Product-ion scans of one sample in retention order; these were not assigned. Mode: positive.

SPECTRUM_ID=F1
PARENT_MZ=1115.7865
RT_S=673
133.087:5
265.255:4
283.264:9
309.280:100
310.283:20
311.291:3
1113.759:4
1114.257:6
1115.780:6
END

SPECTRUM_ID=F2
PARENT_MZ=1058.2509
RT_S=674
133.087:5
265.253:4
283.265:37
284.269:7
309.280:100
310.284:20
1058.250:4
END

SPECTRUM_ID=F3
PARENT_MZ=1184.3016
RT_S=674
89.061:3
133.087:4
177.113:3
283.265:10
309.280:100
310.283:23
311.293:6
657.457:3
1181.320:5
1181.826:6
1182.317:6
1184.303:55
END

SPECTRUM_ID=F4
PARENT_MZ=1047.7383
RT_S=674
133.087:5
265.254:4
283.265:18
284.269:4
309.281:100
310.283:22
311.288:4
END

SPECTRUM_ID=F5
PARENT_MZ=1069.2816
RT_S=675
133.087:4
265.255:5
283.265:18
284.268:3
309.281:100
310.285:22
311.291:3
END

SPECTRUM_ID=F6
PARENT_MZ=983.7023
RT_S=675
133.085:4
265.256:4
283.264:29
284.267:4
309.281:100
310.285:22
311.293:4
981.681:17
982.184:20
END

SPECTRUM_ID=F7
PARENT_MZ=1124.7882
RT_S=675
133.087:5
177.115:3
283.265:36
284.268:8
309.281:100
310.284:21
311.289:3
353.305:4
1095.747:4
1096.253:3
1124.788:4
END

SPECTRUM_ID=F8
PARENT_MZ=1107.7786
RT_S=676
89.061:3
133.087:5
177.114:4
283.264:17
284.270:5
309.280:100
310.284:19
311.292:4
1073.736:3
1074.235:3
1104.752:55
1105.256:72
1105.755:47
1106.258:24
END

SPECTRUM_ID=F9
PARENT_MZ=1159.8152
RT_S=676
89.060:3
133.087:4
177.113:4
283.265:8
309.281:100
310.284:22
311.291:5
353.305:4
1157.786:4
1158.290:5
1159.808:7
END

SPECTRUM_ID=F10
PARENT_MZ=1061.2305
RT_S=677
133.087:5
265.254:3
283.265:32
284.268:7
309.280:100
310.284:20
311.289:4
1058.248:4
1058.754:5
1059.248:4
1061.229:48
END

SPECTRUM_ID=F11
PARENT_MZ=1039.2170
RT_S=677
133.087:3
265.255:5
283.266:35
284.269:7
309.281:100
310.284:21
311.288:4
1036.238:4
1036.736:5
1037.235:3
1039.216:48
END

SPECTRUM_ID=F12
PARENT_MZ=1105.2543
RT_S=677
133.086:4
265.255:3
283.265:31
284.269:5
309.281:100
310.283:20
311.290:4
1102.273:4
1102.775:5
1103.274:3
1103.750:3
1105.257:49
END

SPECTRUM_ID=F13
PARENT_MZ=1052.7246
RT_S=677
133.087:4
265.255:6
283.265:18
284.269:3
309.281:100
310.285:22
311.288:4
1048.725:4
1049.237:6
1049.743:5
1050.250:4
1052.727:34
END

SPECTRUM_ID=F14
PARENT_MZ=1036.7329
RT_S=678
133.087:4
265.253:5
283.265:37
284.268:6
309.281:100
310.284:21
311.289:3
1036.730:5
END

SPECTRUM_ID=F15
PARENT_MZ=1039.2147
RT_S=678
133.086:4
265.253:4
283.265:33
284.267:7
309.280:100
310.284:25
311.289:3
1036.238:4
1036.740:3
1037.238:3
1039.217:53
END

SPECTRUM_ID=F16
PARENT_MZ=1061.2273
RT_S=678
133.086:4
265.256:4
283.265:36
284.269:7
309.281:100
310.284:22
1058.244:4
1058.749:5
1059.250:5
1061.229:55
END

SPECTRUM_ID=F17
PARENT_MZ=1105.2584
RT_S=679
133.087:5
265.255:3
283.265:36
284.268:7
309.281:100
310.284:24
311.287:3
353.306:3
1073.737:3
1074.239:3
1102.275:4
1102.776:6
1103.277:5
1103.735:3
1105.256:54
END

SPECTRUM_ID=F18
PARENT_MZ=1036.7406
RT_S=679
133.087:6
265.255:5
283.265:37
284.269:7
309.281:100
310.284:20
1036.732:4
END

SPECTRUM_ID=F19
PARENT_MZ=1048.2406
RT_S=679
133.087:4
265.254:5
283.265:18
284.267:4
309.281:100
310.285:21
311.289:4
END

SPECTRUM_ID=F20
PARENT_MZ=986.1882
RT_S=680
133.088:4
265.255:7
283.266:30
284.270:4
307.265:5
309.281:100
310.283:22
311.293:4
982.185:11
982.683:11
983.193:6
983.688:5
984.672:8
986.185:42
END

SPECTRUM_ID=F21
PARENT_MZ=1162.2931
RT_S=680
133.087:6
283.266:11
309.280:100
310.284:25
311.292:4
353.309:4
613.428:3
1158.285:4
1158.789:5
1159.306:6
1159.806:6
1160.311:5
1162.291:63
END

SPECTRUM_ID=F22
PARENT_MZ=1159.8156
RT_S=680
133.086:5
265.253:3
283.266:8
309.281:100
310.284:19
311.292:3
353.307:3
1157.789:5
1158.294:5
1159.805:4
END

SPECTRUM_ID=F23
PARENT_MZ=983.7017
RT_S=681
133.088:4
265.256:7
283.266:32
284.266:6
309.281:100
310.285:26
311.288:3
981.680:17
982.183:21
983.698:5
END

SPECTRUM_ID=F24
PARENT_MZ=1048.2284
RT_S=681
265.254:5
283.265:19
284.268:4
309.281:100
310.284:20
311.290:3
1048.221:9
END

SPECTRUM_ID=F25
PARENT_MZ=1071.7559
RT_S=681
133.087:4
265.255:4
283.266:14
284.268:4
309.281:100
310.284:21
311.289:3
1069.731:7
1070.234:8
1071.756:6
END

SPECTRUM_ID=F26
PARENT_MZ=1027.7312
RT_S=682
133.088:3
265.255:6
283.265:18
284.269:4
309.281:100
310.284:23
311.290:4
1025.707:14
1026.207:16
1027.728:5
END

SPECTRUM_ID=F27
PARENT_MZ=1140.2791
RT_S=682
133.087:4
265.254:4
283.264:12
309.281:100
310.285:23
311.289:4
1136.278:3
1136.770:4
1137.290:6
1137.795:7
1138.300:8
1140.276:64
END

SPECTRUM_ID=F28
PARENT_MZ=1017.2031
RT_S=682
133.087:5
265.255:4
283.266:35
284.270:7
309.280:100
310.284:21
311.288:4
1014.223:4
1014.713:5
1015.698:3
1017.203:60
END

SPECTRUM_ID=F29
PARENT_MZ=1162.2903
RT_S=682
133.087:4
265.255:4
283.266:10
309.281:100
310.285:20
311.289:3
569.403:3
1158.290:4
1159.306:6
1159.814:6
1160.308:6
1162.290:57
END

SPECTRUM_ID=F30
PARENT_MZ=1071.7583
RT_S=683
133.086:4
265.254:4
283.265:12
309.281:100
310.284:21
311.290:3
1069.731:7
1070.235:8
1071.759:4
END

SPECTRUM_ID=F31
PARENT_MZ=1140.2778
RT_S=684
133.087:5
265.253:3
283.264:11
309.281:100
310.284:23
311.290:4
525.290:4
1136.274:3
1136.780:7
1137.295:8
1137.793:7
1138.304:5
1140.275:65
END

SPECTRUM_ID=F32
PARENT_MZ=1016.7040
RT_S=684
133.087:4
265.255:5
283.265:33
284.268:7
309.281:100
310.284:25
1014.221:3
1014.721:5
1016.700:49
END

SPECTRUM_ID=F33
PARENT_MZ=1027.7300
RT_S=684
133.086:3
265.253:5
283.264:19
284.267:4
309.280:100
310.284:22
1025.708:15
1026.208:16
1027.722:4
END

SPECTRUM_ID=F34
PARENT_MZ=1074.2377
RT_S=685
133.087:4
265.254:5
283.265:13
309.281:100
310.284:24
311.288:4
1070.236:4
1070.735:6
1071.250:7
1071.758:7
1072.259:5
1074.238:57
END

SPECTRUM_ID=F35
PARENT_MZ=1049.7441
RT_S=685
133.087:5
265.254:5
283.264:15
309.280:100
310.285:23
311.292:4
1047.720:10
1048.223:12
1049.744:5
END

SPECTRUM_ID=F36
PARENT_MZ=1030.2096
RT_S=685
265.255:5
283.265:19
284.270:4
309.281:100
310.284:23
1026.211:7
1026.711:8
1027.222:8
1027.730:6
1028.226:4
1030.211:59
END

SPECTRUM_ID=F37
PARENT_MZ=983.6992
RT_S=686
133.087:5
265.255:6
283.265:29
284.271:5
309.281:100
310.284:20
311.291:4
981.683:20
982.180:20
983.687:5
END

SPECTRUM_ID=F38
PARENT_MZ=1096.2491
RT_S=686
133.087:4
265.255:5
283.265:10
309.281:100
310.284:24
1092.248:3
1092.747:6
1093.258:7
1093.762:7
1094.266:6
1096.251:64
END

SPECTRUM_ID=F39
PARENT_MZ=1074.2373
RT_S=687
265.254:4
283.265:14
309.281:100
310.285:21
1070.238:5
1070.732:6
1071.248:7
1071.752:7
1072.261:6
1074.236:63
END

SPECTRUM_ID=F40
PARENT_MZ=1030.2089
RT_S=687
265.255:6
283.266:19
284.268:4
309.281:100
310.284:22
1026.206:8
1026.711:8
1027.219:6
1027.723:6
1028.224:3
1030.211:60
END

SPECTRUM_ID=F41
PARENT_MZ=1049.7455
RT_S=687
133.087:3
265.255:5
283.265:19
284.267:4
309.281:100
310.284:23
311.288:4
1047.717:12
1048.220:13
1049.739:5
END

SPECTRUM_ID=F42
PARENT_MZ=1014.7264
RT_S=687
133.086:3
265.254:5
283.265:39
284.269:8
309.280:100
310.284:19
1014.723:4
END

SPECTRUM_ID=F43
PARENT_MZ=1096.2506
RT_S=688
133.087:3
265.254:5
283.266:10
309.281:100
310.284:21
1092.247:4
1092.756:5
1093.262:7
1093.771:7
1094.271:4
1096.250:61
END

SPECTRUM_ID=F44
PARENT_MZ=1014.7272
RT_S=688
133.087:5
265.257:6
283.265:38
284.268:8
309.281:100
310.283:21
311.289:4
1014.721:4
END

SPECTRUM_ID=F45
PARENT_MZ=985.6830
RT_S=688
133.085:3
247.244:4
265.254:4
283.265:25
284.267:6
309.281:100
310.285:23
311.294:3
981.680:10
982.185:18
982.682:14
983.193:9
983.696:5
985.683:47
END

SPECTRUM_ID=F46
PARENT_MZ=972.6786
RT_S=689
265.256:6
283.266:34
284.269:7
309.280:100
310.283:19
311.289:3
970.175:4
970.691:4
972.673:53
END

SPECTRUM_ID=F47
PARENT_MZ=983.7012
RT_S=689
265.253:7
283.265:27
284.268:6
309.281:100
310.285:20
311.291:5
981.679:21
982.181:20
983.689:6
END

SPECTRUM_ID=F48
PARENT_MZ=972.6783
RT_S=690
133.087:4
177.113:4
265.257:6
283.266:38
284.270:8
307.265:3
309.280:100
310.284:25
311.291:5
970.691:6
972.677:55
END

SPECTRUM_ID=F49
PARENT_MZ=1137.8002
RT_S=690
133.087:6
265.254:3
283.265:8
309.281:100
310.284:19
1135.777:6
1136.273:7
1137.789:6
END

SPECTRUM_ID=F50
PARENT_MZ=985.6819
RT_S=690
265.255:7
283.265:23
284.268:6
309.281:100
310.284:26
311.289:7
981.678:12
982.182:20
982.687:13
983.184:8
983.702:4
985.684:49
END

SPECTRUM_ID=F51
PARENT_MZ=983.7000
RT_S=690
133.086:4
265.254:4
283.264:28
284.269:8
309.281:100
310.285:24
311.291:4
981.681:18
982.186:26
983.701:4
END

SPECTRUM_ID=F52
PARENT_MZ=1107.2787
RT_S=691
133.087:6
177.113:3
283.265:21
284.268:6
309.281:100
310.284:24
311.294:6
353.308:3
1073.732:3
1074.226:4
1074.741:4
1103.750:5
1104.247:4
1104.755:69
1105.148:3
1105.256:87
1105.761:62
1107.264:4
END

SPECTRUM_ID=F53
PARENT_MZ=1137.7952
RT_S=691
133.087:5
283.265:11
309.281:100
310.283:20
311.291:5
1135.772:6
1136.274:7
1137.793:6
END

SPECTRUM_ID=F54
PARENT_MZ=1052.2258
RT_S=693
133.087:3
265.254:5
283.266:17
309.281:100
310.284:23
1048.221:7
1048.723:7
1049.228:7
1049.742:6
1050.247:5
1052.223:70
END

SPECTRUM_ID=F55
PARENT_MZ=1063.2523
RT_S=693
133.087:5
283.266:20
284.267:5
309.281:100
310.283:24
311.290:4
1060.726:74
1061.228:95
1061.732:62
END

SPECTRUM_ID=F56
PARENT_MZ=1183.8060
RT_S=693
133.087:6
283.264:5
309.281:100
310.284:19
311.292:6
569.315:3
1180.802:3
1181.315:4
1181.818:6
1183.799:50
END

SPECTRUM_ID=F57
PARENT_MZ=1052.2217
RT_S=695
133.087:3
265.254:5
283.265:15
309.280:100
310.284:22
311.289:3
1048.221:6
1048.726:8
1049.230:6
1049.740:6
1050.245:4
1052.223:59
END

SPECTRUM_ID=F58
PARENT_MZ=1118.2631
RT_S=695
133.087:4
265.254:5
283.264:9
309.280:100
310.284:21
311.291:5
1114.261:4
1114.758:5
1115.274:9
1115.782:7
1116.278:6
1118.262:75
END

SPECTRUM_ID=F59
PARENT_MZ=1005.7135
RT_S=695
133.088:5
265.256:6
283.264:24
284.268:5
309.281:100
310.284:21
1003.693:17
1004.196:19
1005.713:5
END

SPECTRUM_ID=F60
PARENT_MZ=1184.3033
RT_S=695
133.087:6
265.253:5
283.266:5
307.260:3
309.280:100
310.286:20
311.295:5
353.308:3
569.403:4
1180.299:3
1180.802:3
1181.320:5
1181.818:6
1182.319:5
1182.801:6
1184.302:66
END

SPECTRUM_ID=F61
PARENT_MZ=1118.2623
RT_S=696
265.254:4
283.265:10
309.280:100
310.284:24
311.289:3
613.430:3
1114.264:5
1114.762:6
1115.273:7
1115.779:8
1116.281:5
1118.263:71
END

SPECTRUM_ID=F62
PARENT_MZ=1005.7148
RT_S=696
133.086:5
265.255:8
283.265:22
284.269:7
309.281:100
310.285:21
1003.695:15
1004.201:21
1005.714:5
END

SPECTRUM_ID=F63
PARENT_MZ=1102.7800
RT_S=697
133.087:3
177.113:3
265.257:4
283.265:36
284.269:7
309.281:100
310.284:22
311.290:3
353.307:4
569.315:3
1073.730:4
1074.235:3
1102.767:5
END

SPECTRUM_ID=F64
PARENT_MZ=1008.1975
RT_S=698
133.088:4
247.245:3
265.255:6
283.266:22
284.268:5
309.281:100
310.284:23
311.291:5
1004.192:9
1004.696:10
1005.207:8
1005.707:6
1006.695:4
1008.198:65
END

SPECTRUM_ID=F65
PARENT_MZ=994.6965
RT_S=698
89.060:3
265.256:7
283.265:40
284.268:8
309.280:100
310.285:24
311.290:3
992.203:4
992.700:6
994.686:59
END

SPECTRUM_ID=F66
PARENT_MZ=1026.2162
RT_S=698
133.087:3
265.255:6
283.265:22
284.270:4
309.280:100
310.284:19
1026.211:12
END

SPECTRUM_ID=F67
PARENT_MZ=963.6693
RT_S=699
133.087:4
247.243:3
265.253:6
283.266:32
284.270:7
307.264:4
309.281:100
310.285:20
525.377:4
959.664:14
960.168:29
960.667:16
961.178:10
961.618:3
961.670:7
963.673:46
END

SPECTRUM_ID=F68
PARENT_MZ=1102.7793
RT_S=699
133.087:7
177.115:4
265.255:3
283.265:40
284.267:6
309.281:100
310.284:23
311.290:4
353.306:4
1073.736:3
1102.773:7
END

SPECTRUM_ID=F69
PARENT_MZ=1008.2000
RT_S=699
265.255:7
283.265:21
284.268:5
309.280:100
310.284:22
311.287:5
1004.196:8
1004.699:12
1005.200:7
1005.711:5
1006.692:4
1008.197:68
END

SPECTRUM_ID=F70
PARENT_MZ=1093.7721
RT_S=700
133.087:4
265.255:4
283.265:10
309.280:100
310.284:21
1091.744:6
1092.249:8
1093.762:6
END

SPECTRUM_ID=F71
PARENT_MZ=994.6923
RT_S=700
133.085:4
265.255:4
283.266:32
284.270:7
309.281:100
310.285:22
311.294:4
992.205:4
992.714:6
994.691:57
END

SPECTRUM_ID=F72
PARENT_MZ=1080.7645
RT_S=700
133.087:6
265.255:3
283.265:35
284.269:7
309.280:100
310.283:20
311.290:3
1052.233:3
1080.758:4
END

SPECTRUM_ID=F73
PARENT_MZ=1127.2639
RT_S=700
133.086:4
283.265:32
284.270:6
309.281:100
310.284:24
569.400:3
1095.745:4
1096.250:5
1096.761:4
1124.297:5
1124.778:6
1125.277:5
1125.757:7
1127.269:74
END

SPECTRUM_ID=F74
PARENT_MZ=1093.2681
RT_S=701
133.087:5
265.255:5
283.265:11
309.281:100
310.285:22
311.290:4
1091.748:7
1093.262:7
END

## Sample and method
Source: Leptospira
Instrument: maXis
Method: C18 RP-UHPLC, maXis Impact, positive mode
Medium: minimal medium (MM)
Extract: 10 mL culture volume extracted
Keywords: seed grants, leptospira
